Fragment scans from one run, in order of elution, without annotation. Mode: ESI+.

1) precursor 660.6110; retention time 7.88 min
**dominant (20-100%)** 137.0085; 138.0039; 163.0919; 169.0295; 171.0085; 173.0094; 207.0873; 269.2379; 375.3406; 377.2416; 389.2797; 390.2393; 391.2295; 391.2990; 392.3030; 437.8018; 552.3216; 561.3983; 615.9262; 616.5579; 626.4393; 634.4351; 641.5547; 643.5874; 644.5906; 645.6042; 657.4517; 658.4766

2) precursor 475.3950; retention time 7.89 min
**dominant (20-100%)** 121.0157; 123.0128; 125.0629; 137.0083; 153.0006; 154.0179; 155.0273; 157.0186; 171.0118; 173.0118; 221.0987; 224.0673; 239.1245; 280.1654; 285.0074; 288.9912; 305.2065; 344.2332; 346.9234; 363.1745; 372.9678; 376.0992; 391.3038; 415.3336; 419.2196; 459.3983; 460.2679; 475.3950

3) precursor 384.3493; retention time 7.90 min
**dominant (20-100%)** 87.0411; 123.0437; 156.1331; 164.9246; 197.0035; 199.1409; 202.9657; 240.0598; 242.7561; 270.9757; 276.2696; 287.2838; 295.1195; 298.8432; 319.0922; 321.3118; 338.3379; 339.3565; 353.6872; 368.3028; 382.2343; 382.2887; 382.3548
**intermediate (5-20%)** 367.7841
**minor (0-5%)** 251.0991; 261.3057

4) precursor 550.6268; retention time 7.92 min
**dominant (20-100%)** 298.3470; 550.6277
**intermediate (5-20%)** 107.9708; 128.0910; 133.9819; 166.0499; 167.0735; 171.1656; 193.0588; 196.0561; 209.0427; 210.0540; 211.0652; 225.0445; 227.0439; 270.2041; 282.2924; 295.1377; 296.2921; 296.3366; 296.9083; 382.2967; 415.0341; 473.3239; 474.8085; 529.9738; 531.4025; 548.4392

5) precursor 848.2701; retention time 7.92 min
**dominant (20-100%)** 157.0112; 184.0275; 223.0661; 226.9510; 227.0274; 239.0907; 257.9683; 281.0513; 285.0137; 299.0622; 341.0258; 355.0678; 355.9077; 356.0709; 359.0329; 360.0311; 371.1000; 372.0996; 373.0952; 430.0812; 445.1158; 446.1165; 447.1200; 537.1413; 807.9773; 822.2460; 846.6027; 848.2781

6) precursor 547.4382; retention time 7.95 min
**dominant (20-100%)** 87.0394; 193.0507; 209.0515; 210.0587; 211.0596; 225.0030; 225.0477; 227.0292; 233.1683; 287.9079; 298.3387; 300.8918; 307.2628; 311.2900; 325.3047; 387.1866; 401.9894; 419.1877; 431.3459; 432.8004; 437.2532; 442.9162; 463.3486; 527.9857; 531.4307; 540.7646; 545.4057; 547.4430

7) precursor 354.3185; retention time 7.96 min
**dominant (20-100%)** 313.2893; 331.3040; 354.3196
**intermediate (5-20%)** 79.0219; 95.0226; 96.0149; 97.1039; 98.0750; 99.0646; 101.0447; 117.0747; 121.0673; 131.0883; 132.0859; 145.1104; 147.0879; 149.0823; 152.0103; 167.1893; 216.9217; 279.2449; 313.1866; 313.3520; 314.2978; 319.2631; 332.3066; 349.3182; 350.8260

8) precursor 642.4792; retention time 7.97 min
**dominant (20-100%)** 81.0733; 121.0117; 137.0090; 138.0099; 139.0052; 153.0035; 157.0038; 158.9903; 171.0130; 180.0035; 181.0145; 193.0755; 194.9918; 199.0121; 210.9874; 268.0943; 281.1053; 303.2340; 391.3090; 392.3079; 601.4868; 601.5906; 603.5082; 604.4936; 618.8900; 621.4741; 640.4477; 642.4822

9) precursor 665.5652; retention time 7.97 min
**dominant (20-100%)** 87.0424; 115.0866; 117.0913; 137.0086; 153.0095; 154.0020; 154.9977; 155.0200; 159.1382; 171.0202; 243.0538; 264.8494; 275.1707; 283.2586; 299.0601; 311.2815; 327.3263; 355.0722; 370.3268; 381.2560; 391.2992; 392.3037; 404.4801; 435.2933; 504.8538; 645.5876; 657.5002; 665.5687

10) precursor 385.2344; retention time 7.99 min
**dominant (20-100%)** 123.1211; 338.3570; 385.2363
**intermediate (5-20%)** 109.1038; 123.0373; 137.0925; 275.1018; 283.2690; 287.1160; 322.9751; 331.3127; 338.3441; 339.2767; 367.3276; 369.2923; 370.2480; 383.2754; 383.3124
**minor (0-5%)** 341.9217; 350.3314; 351.8958; 362.1608; 377.3695

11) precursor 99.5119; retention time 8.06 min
**dominant (20-100%)** 88.0064; 98.0061
**intermediate (5-20%)** 88.9957

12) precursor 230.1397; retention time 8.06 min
**dominant (20-100%)** 109.0995; 155.0003; 162.9980; 203.0906; 211.1289; 230.1414
**intermediate (5-20%)** 200.0764
**minor (0-5%)** 128.1272

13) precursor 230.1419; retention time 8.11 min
**dominant (20-100%)** 148.0818; 184.8997; 186.9842; 189.1144; 195.1444; 202.8952; 208.0812; 213.0598; 230.1436
**intermediate (5-20%)** 171.0618
**minor (0-5%)** 144.0349

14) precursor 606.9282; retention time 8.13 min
**dominant (20-100%)** 87.0439; 149.0544; 166.9889; 178.1244; 178.9983; 199.0009; 199.9864; 203.1231; 211.0004; 216.9862; 223.0631; 225.0418; 229.1392; 249.0060; 262.1616; 267.0312; 267.0902; 269.9757; 281.0516; 326.3058; 356.1369; 403.2777; 573.1828; 573.4620; 588.5903; 603.4860; 604.4816; 606.9279

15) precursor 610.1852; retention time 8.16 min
**dominant (20-100%)** 140.0686; 157.1232; 173.1320; 193.1968; 200.1210; 212.9985; 239.0942; 250.0795; 267.0046; 270.8022; 286.0122; 301.0552; 305.2515; 339.0891; 355.0714; 357.0850; 357.2963; 417.2234; 441.3270; 490.0629; 552.3956; 573.4505; 573.4891; 577.5493; 606.9308; 607.4839; 608.5132; 610.1828

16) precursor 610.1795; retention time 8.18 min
**dominant (20-100%)** 87.0482; 97.1028; 125.0251; 148.1020; 183.1359; 192.1566; 239.0906; 268.9963; 283.0273; 284.9877; 285.0107; 286.0016; 287.0143; 299.0719; 301.1465; 325.2720; 333.1925; 333.8350; 339.2906; 355.0803; 360.0597; 394.0020; 417.2439; 422.0408; 437.1943; 579.4189; 606.9160; 608.3909

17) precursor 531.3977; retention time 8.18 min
**dominant (20-100%)** 168.0409; 179.0060; 190.0845; 191.0120; 197.0202; 198.0092; 207.0270; 207.1157; 209.0541; 209.1461; 211.0253; 214.0065; 214.9847; 224.9907; 228.9949; 230.0096; 231.1114; 277.1558; 291.9658; 326.1365; 326.9016; 354.1210; 465.3783; 488.2869; 510.3259; 513.3345; 516.4648; 531.4028

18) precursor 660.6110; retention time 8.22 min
**dominant (20-100%)** 117.1001; 153.0072; 154.9980; 155.0202; 171.0126; 173.0070; 197.0180; 207.0905; 229.0015; 238.2529; 246.9372; 286.0797; 295.6977; 311.2974; 319.2067; 392.3279; 393.3068; 409.3124; 439.1887; 487.3486; 516.8594; 640.5744; 641.5654; 643.5904; 644.6010; 657.4364; 658.4547; 658.5004

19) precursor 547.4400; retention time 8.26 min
**dominant (20-100%)** 177.1150; 193.0560; 209.0487; 211.0597; 223.0661; 233.1896; 246.0506; 272.9627; 294.1535; 298.3449; 305.1428; 377.1801; 384.3248; 449.3864; 463.3209; 465.3062; 466.3359; 510.3268; 527.9903; 547.4380
**intermediate (5-20%)** 90.9908; 115.0717; 215.1804; 277.1463; 329.2425; 427.3671; 461.3298; 479.0983

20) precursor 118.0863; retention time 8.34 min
**dominant (20-100%)** 118.0860
**minor (0-5%)** 80.7407

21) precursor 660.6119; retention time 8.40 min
**dominant (20-100%)** 117.0913; 138.0576; 153.0035; 157.0114; 171.0112; 228.9922; 247.2087; 330.3326; 391.3065; 392.3077; 405.2702; 407.3203; 448.2619; 620.5726; 642.5775; 643.5897; 644.5881; 645.5978; 658.4857
**intermediate (5-20%)** 175.1285; 190.1643; 203.1359; 272.1488; 313.1586; 326.2555; 407.2934; 600.6452; 641.5788

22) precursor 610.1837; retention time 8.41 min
**dominant (20-100%)** 111.0829; 128.9474; 167.0594; 199.9947; 238.9740; 272.0076; 272.9427; 283.2484; 284.2831; 285.0036; 299.0621; 301.0590; 320.2226; 322.0464; 343.3341; 346.9606; 350.7216; 355.0670; 355.3492; 357.0649; 365.1207; 369.1466; 373.0678; 418.9920; 520.0402; 573.4727; 574.4474; 610.1834

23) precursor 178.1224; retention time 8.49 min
**dominant (20-100%)** 162.1440; 163.0641

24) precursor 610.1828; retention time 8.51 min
**dominant (20-100%)** 88.1034; 125.1364; 147.0662; 157.1284; 167.0518; 214.1667; 239.0977; 267.9902; 281.0682; 285.0057; 286.0064; 299.0623; 300.0682; 313.2747; 324.7850; 351.1613; 355.0706; 356.0775; 418.9887; 419.2242; 485.1563; 507.3581; 573.4781; 574.4589; 576.1818; 590.5086; 596.4239; 610.1769

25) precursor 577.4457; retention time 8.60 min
**dominant (20-100%)** 87.0468; 115.1119; 143.0727; 173.1630; 175.1443; 181.0119; 200.1242; 214.1594; 225.0477; 229.0013; 229.9980; 232.1980; 233.1734; 243.1754; 244.1709; 247.0108; 269.7210; 277.2687; 281.3450; 289.2280; 290.2535; 307.2384; 330.2351; 349.2010; 371.2544; 441.3279; 542.4995; 574.4527

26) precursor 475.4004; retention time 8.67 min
**dominant (20-100%)** 121.0180; 137.0155; 154.0045; 155.0121; 166.0987; 171.0107; 172.0146; 173.0146; 181.1188; 197.0093; 221.1167; 223.0660; 223.1224; 226.0806; 229.0042; 239.1111; 240.1217; 249.0781; 291.1210; 391.2979; 407.3035; 409.3199; 423.3573; 427.2682; 472.3431; 473.3416; 473.4325; 475.3952

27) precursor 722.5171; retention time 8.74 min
**dominant (20-100%)** 87.0394; 103.0745; 115.0782; 117.1129; 165.8248; 170.9995; 172.1478; 175.1339; 203.1296; 229.1385; 233.1836; 256.1807; 272.1752; 273.1830; 284.7161; 285.0299; 301.6993; 309.0077; 313.2080; 366.2160; 383.2657; 409.2680; 496.3107; 543.2732; 547.3395; 674.0084; 708.4637; 722.5227

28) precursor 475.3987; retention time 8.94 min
**dominant (20-100%)** 121.0124; 137.0072; 153.0023; 155.0201; 157.0265; 171.0149; 216.9952; 223.1138; 241.1149; 251.1375; 259.1515; 268.1533; 279.2054; 317.0474; 339.3171; 368.3686; 408.3156; 418.3176; 432.3542; 436.0241; 437.7359; 459.3100; 460.2648; 473.3179; 473.3321; 473.3615; 473.3958; 475.3981

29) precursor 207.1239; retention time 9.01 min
**dominant (20-100%)** 110.0965; 124.0869; 149.0837; 149.1104; 150.0648; 165.1166; 166.0966; 204.8538; 207.1256
**intermediate (5-20%)** 148.0851; 155.9125; 166.1245; 167.0404; 191.0949

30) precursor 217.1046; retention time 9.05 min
**dominant (20-100%)** 80.9480; 217.1069
**intermediate (5-20%)** 82.9400; 153.9377; 159.0903; 169.7900; 176.9560; 177.1015; 189.1074; 201.1093; 202.0689

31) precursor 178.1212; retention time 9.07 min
**dominant (20-100%)** 92.0767; 178.1227
**intermediate (5-20%)** 91.0571; 109.0683; 161.0673

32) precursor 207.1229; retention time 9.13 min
**dominant (20-100%)** 82.9420; 107.0578; 121.1002; 124.0859; 133.8809; 136.0888; 148.0926; 149.0861; 150.0667; 161.9793; 164.0760; 165.1120; 166.0946; 166.1167; 167.1020; 177.0807; 178.8947; 190.0959; 191.1278; 207.1209

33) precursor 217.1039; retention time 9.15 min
**dominant (20-100%)** 82.9420; 175.0971; 176.9644; 217.1029
**intermediate (5-20%)** 145.0819; 199.1357
**minor (0-5%)** 85.1085

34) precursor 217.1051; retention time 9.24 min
**dominant (20-100%)** 92.0499; 160.0848; 192.9841; 217.1058
**intermediate (5-20%)** 85.9982; 135.9263; 177.1200

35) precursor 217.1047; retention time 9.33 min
**dominant (20-100%)** 217.1042
**intermediate (5-20%)** 157.0958; 159.1029; 175.1125

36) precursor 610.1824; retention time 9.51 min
**dominant (20-100%)** 87.0448; 128.0550; 149.0434; 167.0523; 189.0372; 194.9999; 221.0869; 225.0494; 229.1364; 239.0917; 240.0960; 285.0028; 285.0316; 286.0166; 299.0638; 300.0622; 313.3096; 344.9761; 345.2188; 355.0659; 356.0736; 373.0859; 384.9619; 400.9910; 427.2885; 575.4403; 577.1126; 610.1843

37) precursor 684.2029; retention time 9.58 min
**dominant (20-100%)** 87.0450; 174.0020; 195.1400; 221.0827; 223.0604; 225.0430; 233.1989; 239.0943; 270.2014; 285.0104; 299.0633; 300.0650; 341.0219; 355.0700; 359.0294; 360.0336; 361.0221; 407.2949; 429.0883; 430.0811; 445.9255; 504.1178; 663.4489; 664.4548; 680.5601; 681.5671; 682.5719; 684.2018

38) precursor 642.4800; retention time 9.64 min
**dominant (20-100%)** 153.0031; 171.0127; 180.9788; 228.9984; 601.4867; 602.4861; 603.4927; 604.4948; 642.4836
**intermediate (5-20%)** 108.0847; 115.0762; 117.0937; 153.1353; 179.0018; 194.9938; 197.0098; 221.1055; 233.1748; 267.0886; 268.9810; 300.7821; 331.2336; 389.2935; 391.3149; 438.2690; 602.5247; 606.5755; 640.6185

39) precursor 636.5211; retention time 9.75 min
**dominant (20-100%)** 601.4883; 602.4899
**intermediate (5-20%)** 168.0950; 173.1477; 178.0922; 179.0060; 180.0051; 180.9803; 194.9945; 196.0058; 197.0107; 198.9896; 210.9955; 213.0062; 228.9992; 229.0343; 235.1754; 247.0169; 265.0741; 283.0779; 310.3361; 311.2888; 331.2105; 349.2411; 407.3036; 603.4807; 604.4822; 630.2203

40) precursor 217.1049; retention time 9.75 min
**dominant (20-100%)** 200.1463; 217.1081
**intermediate (5-20%)** 80.9462; 163.1319; 174.1090; 201.0979

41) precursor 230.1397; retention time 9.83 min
**dominant (20-100%)** 136.0888; 190.0904; 201.9817; 230.1390
**intermediate (5-20%)** 124.0857; 162.9956; 173.1115; 187.0767; 188.1086; 189.1105; 195.1361; 204.1402; 211.1232; 213.1905
**minor (0-5%)** 137.1343; 149.0715; 179.1366

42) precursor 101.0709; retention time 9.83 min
**dominant (20-100%)** 101.0706
**minor (0-5%)** 89.2659

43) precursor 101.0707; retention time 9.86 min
**dominant (20-100%)** 85.0681; 101.0700

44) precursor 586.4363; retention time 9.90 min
**dominant (20-100%)** 123.0394; 147.0661; 189.1622; 191.1441; 195.1415; 215.1656; 226.9471; 247.2055; 250.0704; 302.1757; 306.1277; 307.1337; 309.2484; 331.2978; 357.1953; 362.1868; 371.2388; 466.2926; 474.3130; 475.3079; 511.1844; 530.3745; 531.3864; 570.9859; 578.8981; 584.3873; 584.5122; 586.4327

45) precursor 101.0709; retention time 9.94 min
**dominant (20-100%)** 101.0715
**intermediate (5-20%)** 100.1127; 101.1049

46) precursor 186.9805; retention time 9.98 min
**dominant (20-100%)** 112.9531; 116.9518; 117.9572; 118.9651; 119.9736; 134.9594; 145.9540; 163.9654; 181.9757; 182.9783; 186.9805
**intermediate (5-20%)** 114.9563; 129.9627; 130.8526; 135.9661; 142.9888; 143.9582; 143.9937; 146.9574; 153.0927; 155.9765; 161.9740; 165.9658; 165.9882; 179.9866; 180.9831; 181.0275; 183.9663

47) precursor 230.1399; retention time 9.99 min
**dominant (20-100%)** 230.1421
**intermediate (5-20%)** 106.9753; 116.9556; 116.9728; 122.9642; 124.0932; 139.9816; 173.9594; 176.9797; 183.9652; 186.0661; 187.9772; 190.9816; 205.0096
**minor (0-5%)** 115.9623

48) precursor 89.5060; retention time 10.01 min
**dominant (20-100%)** 77.9957; 79.0208; 87.0029
**intermediate (5-20%)** 86.9465
**minor (0-5%)** 79.0721

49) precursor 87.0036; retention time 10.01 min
**dominant (20-100%)** 77.0506; 78.4053; 87.0059

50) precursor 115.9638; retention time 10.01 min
**dominant (20-100%)** 94.9309; 105.0147; 111.9477; 113.9653; 115.9663

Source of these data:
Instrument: maXis
This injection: method: C18 reversed phase, positive mode, maXis; run type: blank
Title: Surferbiome Ireland
MassIVE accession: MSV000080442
